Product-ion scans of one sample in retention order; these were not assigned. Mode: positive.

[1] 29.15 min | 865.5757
MZ|Intensity
680.5658|100
847.5049|52
654.6501|20
605.6403|17
848.5029|14
653.7318|9
679.6100|8
747.2252|6
773.4119|5
583.4661|5
541.6219|5
184.0961|5
491.6716|4
829.5143|4
849.1039|4
369.3637|4
606.8273|4
833.6379|4

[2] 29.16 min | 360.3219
MZ|Intensity
360.3214|100
341.3605|3
304.2829|3
298.3112|2
268.2990|2
236.2904|1
286.6858|1
185.0545|1
94.0647|1
284.2831|1
217.1853|1
267.1810|1
352.1380|1
90.9790|1
183.0091|1
264.3211|1

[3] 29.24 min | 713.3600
MZ|Intensity
696.2133|100
579.4453|43
578.4210|13
650.2435|9
657.4313|6
678.3792|4
683.4382|4
577.5094|2
694.6582|2

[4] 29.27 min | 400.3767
MZ|Intensity
298.2801|100
129.0423|35
382.2971|6
270.2327|4
345.1369|2
383.2380|2
344.2169|2
299.2284|2

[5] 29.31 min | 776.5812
MZ|Intensity
591.5406|100
758.5810|86
184.0184|47
577.5416|13
592.1664|4
759.3219|4

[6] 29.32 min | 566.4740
MZ|Intensity
548.4827|100
298.2776|15
549.4760|12
356.2323|5
295.1366|4
510.3252|3

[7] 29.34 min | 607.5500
MZ|Intensity
607.5515|100
551.3067|36
266.2022|28
265.2100|27
267.1954|18
589.4476|13
268.2112|11
322.2396|8
298.2746|7
533.4880|7
248.1841|6
247.1784|6
532.5020|5
323.2399|5
590.4758|5
321.2248|5
495.2161|4
249.2586|3

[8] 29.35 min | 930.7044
MZ|Intensity
912.6898|100
638.5505|25
287.0806|24
913.7535|22
874.5219|19
637.5468|17
895.6031|13
670.5911|13
299.1535|13
894.6527|12
648.8181|11
769.6109|10
659.3845|9
606.7070|9
655.7391|9
914.6813|8
876.5347|8
829.5900|7

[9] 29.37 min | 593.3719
MZ|Intensity
575.4302|100
537.3234|94
547.4462|36
585.0732|34
576.3513|16
519.0873|15
267.2763|13
459.2507|12
557.3914|11
253.1875|10
536.5129|9
265.1815|9
266.1486|8
298.2352|7
235.1620|7
538.4695|6
523.3600|6
481.2526|6

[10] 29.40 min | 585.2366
MZ|Intensity
568.1063|100
211.0989|26
339.9483|15
529.2894|3
566.5845|3

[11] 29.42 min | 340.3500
MZ|Intensity
322.2955|100
304.2945|54
323.3147|51
305.2767|23
255.2313|4
269.2335|4
241.1952|4
283.2544|4
227.1866|3
303.3012|3
321.3560|3
213.1790|3
199.1619|3
284.2148|2
97.0785|2
185.1297|2

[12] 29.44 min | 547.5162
MZ|Intensity
210.1267|100
530.4741|83
227.1463|33
531.1038|4
529.4769|4
512.4731|4
210.8827|3
505.2393|2

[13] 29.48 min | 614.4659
MZ|Intensity
597.3344|100
596.2989|69
481.2481|32
327.2997|29
328.2469|24
579.3876|22
558.3674|19
275.1046|18
270.1887|13
269.2706|10
598.0342|9
606.2050|8
358.1599|8
513.3765|7
557.4255|7
203.2398|6
578.4405|6
502.2060|6

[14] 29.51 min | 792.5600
MZ|Intensity
607.5231|100
606.5772|18
605.5598|13
774.5322|9
608.2289|4
758.6090|2
183.9648|2

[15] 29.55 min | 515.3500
MZ|Intensity
459.2916|100
458.2885|24
403.2343|14
403.1941|11
402.2251|11
415.3161|8
363.2485|5
433.3261|5
270.2783|4

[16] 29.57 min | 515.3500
MZ|Intensity
458.3125|100
459.2371|80
457.3827|14
459.9085|3

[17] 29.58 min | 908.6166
MZ|Intensity
648.5080|100
890.6512|29
908.6271|25
283.0004|23
891.7984|16
650.6979|15
626.5745|14
647.5396|14
873.7042|12
872.8206|10
591.4300|9
628.6382|8
879.6773|8
286.9643|7
607.4194|7
552.4861|5
649.5434|5
255.2256|4

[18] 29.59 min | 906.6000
MZ|Intensity
888.6086|100
646.5306|52
889.5830|34
870.7092|19
282.9686|16
821.0701|11
591.5599|9
590.5226|8
746.6213|8
642.6019|7
566.3866|7
260.8088|7
605.5146|7
650.5651|6
415.3770|6
610.4328|6
848.5450|6
626.7179|6

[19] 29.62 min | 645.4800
MZ|Intensity
627.5056|100
132.0701|59
628.4327|40
589.3535|30
133.0354|27
184.0018|27
360.2601|23
341.2816|23
637.0406|21
503.2084|17
571.5344|15
359.2507|14
475.2900|13
342.2611|11
609.7052|11
626.8189|10
287.2475|10
586.4419|9

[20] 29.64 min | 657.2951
MZ|Intensity
622.2251|100
640.1506|74
373.2218|10
372.2502|8
370.2914|8
371.2582|7
369.2593|6
341.2587|6
342.2740|5
638.6794|5
601.3813|4
203.1160|4
292.0554|3
513.4173|3
317.2477|3
204.0817|3
274.0300|3
600.3788|2

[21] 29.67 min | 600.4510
MZ|Intensity
313.2357|100
314.2438|69
582.2537|24
583.4156|21
513.3552|19
544.3562|9
270.1967|7
269.2328|6
271.2542|5
554.4683|4
325.3011|4
565.4044|4
203.1908|3
367.3156|3
316.3319|3
342.2205|3
288.2361|3
263.2499|2

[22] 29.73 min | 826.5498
MZ|Intensity
184.0725|100
341.3031|19
627.5323|10
102.0546|4
185.0767|3
203.1785|3
95.0852|3

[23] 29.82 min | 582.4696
MZ|Intensity
372.2782|100
298.2488|65
373.2774|64
564.4385|62
316.2750|57
565.4531|6
456.3026|6
526.2363|5
354.2527|4
299.3403|3
311.1342|3
342.2670|3

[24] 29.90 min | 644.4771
MZ|Intensity
627.3767|100
626.4064|91
132.0554|73
359.2504|48
341.2580|35
355.3003|27
356.3675|22
609.4283|20
360.3072|16
588.3302|16
285.2910|15
342.2513|15
361.2966|11
585.4363|11
303.2287|10
570.8819|10
184.0279|10
608.4565|9

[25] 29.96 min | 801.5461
MZ|Intensity
219.1237|100
784.5097|30
783.6704|17
183.9937|15
728.3323|10
782.6279|6
203.0458|5
580.3869|4
616.3380|4
620.5032|4
581.3859|4
621.4145|3
560.1375|3

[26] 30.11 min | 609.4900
MZ|Intensity
298.2764|100
609.4841|58
299.2620|39
591.4868|19
590.4954|18
553.3428|10
337.1593|5
281.0819|2

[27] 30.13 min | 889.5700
MZ|Intensity
629.5455|100
282.9614|34
871.6119|25
607.5563|19
628.6014|15
627.6633|14
505.2278|13
284.0290|9
872.5567|9
889.5828|7
284.9809|6
605.5433|6
860.6011|4
854.5366|4
704.6198|4
606.5521|4
647.5367|4
630.1874|3

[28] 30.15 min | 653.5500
MZ|Intensity
597.2975|100
598.2881|28
541.2203|11
341.2637|5
369.2321|3
635.3781|3
542.2195|3
367.2588|2

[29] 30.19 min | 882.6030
MZ|Intensity
864.4543|100
622.5378|72
865.4434|26
795.5612|26
623.5113|22
283.0103|20
627.6429|13
621.5805|12
697.5200|10
847.5251|10
184.0042|8
824.8369|7
284.0194|7
810.4705|5
874.4423|5
683.7321|5
846.5983|4
877.5517|4

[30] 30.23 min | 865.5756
MZ|Intensity
680.5602|100
847.5944|25
848.5681|10
654.6510|10
679.5679|6
605.5856|6
819.6070|5
767.6627|4
778.6046|3
805.6676|3
830.8533|3
184.0739|3
653.5915|3
481.3369|2
830.0093|2
491.3729|2
473.5412|2
821.8375|2

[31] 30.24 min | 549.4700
MZ|Intensity
493.2778|100
270.2456|72
271.2567|66
219.1293|16
220.1144|10
531.4577|9
437.2012|7
306.1665|6
305.1850|6
532.4441|4
540.7783|3
211.1184|3
313.2507|2
237.1945|2
210.1312|2

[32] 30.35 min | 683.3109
MZ|Intensity
666.3032|100
665.4225|37
624.4187|36
549.4039|35
627.3392|22
309.1935|7
548.4044|7
647.4930|7
623.2847|5
365.2383|4
397.4371|4
264.2783|4
653.3369|4
595.0173|4
674.8183|3
503.5089|3
395.3925|3
364.2731|3

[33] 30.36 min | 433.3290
MZ|Intensity
289.0803|100
275.0860|93
141.0826|63
127.0808|55
415.2411|40
85.1044|28
377.2083|26
307.2296|24
293.1423|21
320.9314|18
416.2473|14
99.1143|14
397.2830|14
322.9298|13
148.9540|8
363.2146|8
311.2825|4
405.3221|4

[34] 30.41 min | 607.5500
MZ|Intensity
551.3306|100
266.2216|35
265.2234|34
298.2746|29
267.2220|25
268.2328|15
515.3519|13
590.4941|9
248.2105|9
495.2716|8
589.4727|8
322.2800|8
533.5344|8
247.1987|8
532.5231|8
342.3051|6
321.3243|6
269.2148|4

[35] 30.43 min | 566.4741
MZ|Intensity
566.4708|100
548.4565|45
298.2713|29
549.4681|6
316.2768|5
295.1525|5
530.3584|3
356.2274|2
528.3287|2
510.3075|2
440.3787|1
511.2591|1

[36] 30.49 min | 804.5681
MZ|Intensity
605.5590|100
786.5711|15
619.5509|11
184.0159|4

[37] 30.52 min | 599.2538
MZ|Intensity
582.1304|100
313.2462|47
225.1703|30
339.9702|15
543.3577|5
269.2368|3
580.6750|3
582.7576|3

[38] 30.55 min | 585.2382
MZ|Intensity
568.1100|100
211.1347|21
339.9817|15
566.5118|7
529.3412|7
297.1186|3
298.2377|3

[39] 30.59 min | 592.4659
MZ|Intensity
592.4731|100
298.2370|40
574.4636|31
321.1672|7
265.1817|7
536.3702|6
575.4206|5
184.0245|5
533.3773|4
515.3743|4
251.1902|3
253.1996|3
266.1919|2
309.1502|2
364.2514|2
517.4930|1
391.4798|1
546.5804|1

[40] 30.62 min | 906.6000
MZ|Intensity
888.6311|100
646.5300|72
889.6266|60
870.5670|20
877.6034|17
862.5695|16
605.7271|15
871.7228|12
898.5233|12
298.3622|12
498.3075|10
850.5916|10
633.7128|9
611.5483|9
819.6038|9
645.7420|8
497.4677|8
283.2101|7

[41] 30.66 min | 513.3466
MZ|Intensity
513.3472|100
457.2850|53
270.2782|51
401.2226|23
271.2816|9
269.1739|7
213.1114|7
345.1606|3
127.0750|2
288.2888|2
298.3093|1

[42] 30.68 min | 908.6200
MZ|Intensity
283.0178|100
184.0725|54
284.0216|16
281.0011|10
427.1895|8
319.8142|7
740.4928|7
425.8303|7
536.6864|7
851.7053|7
113.1156|7
245.2358|6
352.2809|6
276.1949|6
598.3683|6
441.8401|6
105.0197|5
186.1356|5

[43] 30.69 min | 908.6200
MZ|Intensity
648.5276|100
890.6287|30
283.0571|21
647.6179|17
650.6818|13
626.5143|9
879.5742|7
723.5618|6
891.5049|6
649.7072|6
666.5123|5
607.5060|5
806.4053|4
821.8713|3
873.3600|3
625.6537|3
653.6534|3
718.5090|3

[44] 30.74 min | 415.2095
MZ|Intensity
119.0335|100
270.2203|49
171.0698|32
295.0659|27
271.2486|12
277.0339|7
397.2543|7
126.9682|6
132.9981|5
172.0543|5
279.0980|4
298.2627|4
247.0267|3
359.1090|3
91.0647|3
150.9936|2

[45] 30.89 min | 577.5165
MZ|Intensity
577.5247|100
265.2005|43
239.1770|22
321.2397|13
503.4700|9
247.1750|9
237.1540|7
559.4532|7
521.3792|4
135.0229|4
149.0598|4
137.0547|3
341.2705|3
151.0600|3
165.1129|2
123.0404|2
221.1795|2
267.1872|2

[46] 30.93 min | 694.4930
MZ|Intensity
607.4026|100
337.2485|50
676.4481|46
183.9967|43
638.3626|39
319.2424|18
677.4955|13
514.5107|12
309.3202|8
637.3754|7
426.2344|7
355.3676|6
582.3417|5
311.3572|5
301.3193|5
685.2109|4
553.4572|4
509.4260|4

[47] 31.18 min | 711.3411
MZ|Intensity
694.3270|100
655.3748|14
637.3500|14
597.3705|12
693.5486|11
337.2624|3
184.0189|2

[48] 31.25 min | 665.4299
MZ|Intensity
647.4048|100
609.3300|49
591.3582|11
648.1682|4
443.2415|4
553.3016|4
499.3017|3

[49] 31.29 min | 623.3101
MZ|Intensity
606.2019|100
567.3328|73
267.2047|52
321.9883|28
511.2793|8
249.2263|3
357.0028|2
604.5961|2

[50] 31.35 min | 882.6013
MZ|Intensity
622.4849|100
864.5228|73
795.4908|31
623.5516|26
283.0140|22
865.4360|18
621.5665|17
683.6257|10
796.5618|8
600.5515|7
184.1080|7
723.2413|7
640.5480|6
627.6342|6
846.5331|6
605.5997|6
836.6356|6
601.5667|5

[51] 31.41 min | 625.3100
MZ|Intensity
608.1149|100
339.2633|46
267.2342|29
569.3170|25
323.9821|18
341.2725|17
269.2120|13
268.3023|11
568.2708|9
606.7883|6
323.0989|5
321.9647|5
513.3396|3
533.3920|3
608.8332|3
517.4085|2

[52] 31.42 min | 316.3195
MZ|Intensity
298.2773|100
270.2862|92
106.0829|46
260.1919|35
299.2919|15
272.2743|12
256.2233|10
255.3049|9
174.1873|9
288.2938|9
274.2582|7
188.1345|6
232.1332|6
307.9830|5

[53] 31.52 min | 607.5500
MZ|Intensity
551.3216|100
266.2083|10
495.2704|8
265.2057|7
267.2265|6
552.3534|5
268.2234|4
589.4525|3
322.2706|2
248.1987|2

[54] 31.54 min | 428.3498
MZ|Intensity
298.9772|100
355.1805|97
288.2462|55
354.4064|36
410.4002|35
411.3000|30
243.0151|17
270.2121|13
340.9561|12
311.2547|11
318.8514|9
372.2025|8
316.2730|8
309.2742|8
409.4197|6
185.0808|3
392.3168|3
123.1151|3

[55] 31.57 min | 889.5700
MZ|Intensity
629.5573|100
871.5994|37
282.9710|29
505.2907|24
628.6063|16
607.5836|16
627.5065|12
284.9807|10
872.6290|9
284.0770|8
605.6257|7
704.6602|6
690.7620|4
604.5369|4
829.4950|4
833.5026|3
860.5262|3
830.4738|3

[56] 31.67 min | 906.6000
MZ|Intensity
888.8177|100
646.4851|63
889.7050|39
877.4957|22
761.7855|18
624.5186|17
183.9765|17
605.5554|13
641.4525|12
626.5721|11
579.6022|10
650.5930|10
283.1222|10
808.6554|10
847.4414|10
780.4351|10
645.5615|9
870.6567|9

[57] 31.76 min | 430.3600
MZ|Intensity
311.2606|100
357.1660|84
301.0982|56
356.3618|47
300.1579|46
413.2408|42
320.8695|40
412.3313|35
341.9513|29
318.8843|27
299.2436|19
328.2186|12
343.0243|10
244.0508|9
341.0349|9
374.2850|8
245.0388|6
242.9641|5

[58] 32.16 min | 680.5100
MZ|Intensity
184.0156|100
185.0088|30
186.0446|12
624.3941|6
662.5250|2

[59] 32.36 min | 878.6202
MZ|Intensity
860.6243|100
183.9916|86
536.4807|28
861.5372|6
554.5383|5
550.3766|4
568.3760|3
518.5323|3
693.6423|3
819.3981|2
698.6426|2
579.6252|2

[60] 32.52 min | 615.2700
MZ|Intensity
598.2153|100
239.1620|28
597.2837|16
341.9815|10
241.2405|10
240.1613|9
341.0950|7
339.9038|5
606.9258|2
327.2885|2

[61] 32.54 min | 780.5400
MZ|Intensity
183.9923|100
184.9695|25
548.3844|15
547.3431|12
185.9933|8
762.4986|8
639.5610|8
593.4454|4
721.5385|2
530.4432|2
763.5392|2

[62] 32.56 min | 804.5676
MZ|Intensity
605.5208|100
619.5488|22
184.0063|16
606.1431|4
786.5775|3

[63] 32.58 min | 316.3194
MZ|Intensity
316.3147|100
298.2517|14
270.2605|11
106.0946|6
299.2579|2
256.1059|1
260.1573|1
188.1082|1
246.2088|1
274.2162|1
272.2887|1
289.0150|1
296.2173|1
255.1121|1

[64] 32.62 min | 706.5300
MZ|Intensity
184.0178|100
184.9914|23
339.9659|20
349.3129|12
186.0016|9
580.2264|5
566.1461|5
650.3584|5
594.2576|5
622.2304|5
538.1443|5
608.2215|4
552.1695|4
524.1664|4
331.3052|4
636.2699|4
510.1391|4
496.0736|3

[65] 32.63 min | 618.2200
MZ|Intensity
341.2715|100
562.3812|93
599.6286|64
601.2794|64
600.4913|63
280.1201|25
561.3419|23
342.2884|21
582.4544|19
339.3169|16
265.1796|13
277.2092|12
558.5015|11
279.1854|11
608.8764|10
333.2553|10
543.5042|10
264.2750|9

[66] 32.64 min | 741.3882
MZ|Intensity
184.0725|100
155.0098|26
185.0763|21
211.0356|10
617.4500|4
95.0853|4
304.1195|4
590.3718|4
146.9826|4
280.0460|4
601.9043|3
652.1345|3
226.0096|3
264.2725|3
468.3726|3
221.9824|3
348.0512|3
163.8836|3

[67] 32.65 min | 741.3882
MZ|Intensity
724.3646|100
723.6625|30
617.4738|20
183.9961|19
706.3264|9
600.5607|9
605.5626|9
682.4570|7
378.2291|7
365.3679|6
377.3215|4
364.3652|4
643.5638|4
722.5721|4
185.0727|3
303.2726|3
668.5004|3
265.1947|3

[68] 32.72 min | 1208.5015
MZ|Intensity
1191.1207|100
1189.7599|85
1108.3872|59
357.3624|57
837.8310|56
795.4321|55
893.4728|52
996.7236|49
783.5439|44
1183.0784|43
1121.8022|42
1148.0227|40
946.7466|37
1178.9386|35
949.7958|35
1068.0468|33
1145.8867|31
775.5785|30

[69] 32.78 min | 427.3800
MZ|Intensity
315.1851|100
269.1385|54
185.0726|48
297.1332|27
203.0381|16
287.1608|9
128.9684|7
409.3007|2
371.1943|2

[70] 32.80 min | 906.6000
MZ|Intensity
646.5974|100
888.8098|39
889.6450|33
685.6829|28
819.5494|22
744.5663|21
836.5946|18
846.7108|18
821.6867|17
663.1239|16
850.6616|16
648.5735|16
422.3657|14
876.4930|14
763.5222|14
711.3710|14
842.6637|13
645.5884|13

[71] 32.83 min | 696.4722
MZ|Intensity
516.4935|100
679.4626|48
534.4777|43
640.3878|16
518.4971|10
678.7394|7
262.2098|6
504.4663|6
648.4050|3

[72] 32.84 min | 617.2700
MZ|Intensity
600.1378|100
241.1833|16
341.3416|14
240.1939|13
239.2403|8
343.0004|4
598.8298|4
342.0487|4
561.3984|3
344.0687|3
242.1974|2
243.2822|2

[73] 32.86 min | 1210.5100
MZ|Intensity
1192.7303|100
845.6562|47
1193.3442|39
913.7445|33
518.5092|33
681.7112|30
672.3000|29
1143.6079|29
844.6084|27
993.4904|20
1175.3842|20
1137.2751|19
1090.6985|19
865.6042|19
699.6971|18
1048.6553|18
606.6801|17
1150.6066|17

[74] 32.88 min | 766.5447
MZ|Intensity
184.0184|100
625.5268|46
748.5238|14
749.5003|6
403.3455|5
668.5284|4
364.3112|3
706.5063|3
679.5160|3
581.5856|3
406.2486|2
583.3788|2
184.8434|2
482.3313|2
607.6088|2

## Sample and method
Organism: Homo sapiens
MS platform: LTQ Orbitrap Velos
Preparation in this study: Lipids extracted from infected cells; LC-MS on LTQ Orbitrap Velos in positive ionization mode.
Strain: 2B4
Treatment: icSARS-CoV delta ORF6 mutant infection
Material: cells
Dose: MOI 5
Method: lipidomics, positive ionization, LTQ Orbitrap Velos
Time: 60 h post-infection
Study: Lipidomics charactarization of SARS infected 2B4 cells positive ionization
